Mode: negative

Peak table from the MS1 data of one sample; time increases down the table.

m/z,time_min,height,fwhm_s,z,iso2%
609.012,8.22,1.5e3,11,-,-
404.967,8.22,1.5e3,9,-,-
639.105,8.22,1.3e3,14,-,-
449.035,8.26,9.3e3,26,1,-
411.079,8.26,7.0e3,18,-,-
473.001,8.26,4.6e3,19,-,-
375.055,8.26,4.5e3,20,-,-
173.009,8.26,3.3e3,25,-,-
266.957,8.26,3.0e3,25,-,-
391.029,8.26,2.7e3,16,-,-
677.062,8.26,2.3e3,19,-,-
425.006,8.26,2.0e3,29,-,-
547.153,8.26,1.9e3,31,-,-
422.961,8.26,1.7e3,18,-,-
219.966,8.26,1.6e3,78,-,-
303.013,8.26,1.5e3,36,-,-
476.988,8.26,1.2e3,36,-,-
554.147,8.30,4.8e3,38,-,-
819.435,8.30,4.7e3,41,-,-
385.099,8.30,2.8e3,28,-,-
455.043,8.30,2.5e3,24,-,-
464.959,8.30,1.8e3,39,-,-
273.023,8.34,7.7e3,47,-,-
419.045,8.34,6.5e3,22,1,-
471.017,8.34,2.1e3,24,-,-
661.087,8.34,2.1e3,16,-,-
488.925,8.34,1.6e3,24,-,-
427.003,8.34,1.5e3,19,-,-
486.928,8.34,1.4e3,24,-,-
457.001,8.34,1.4e3,15,-,-
572.157,8.34,1.3e3,28,-,-
288.997,8.38,4.4e3,34,-,-
191.020,8.38,3.0e3,32,-,-
435.019,8.38,3.0e3,19,-,-
334.994,8.38,1.7e3,45,-,-
312.955,8.38,1.5e3,32,-,-
805.419,8.38,1.3e3,24,-,-
304.113,8.38,1.2e3,43,-,-
446.988,8.42,5.5e3,42,1,69
310.979,8.42,1.7e3,41,-,-
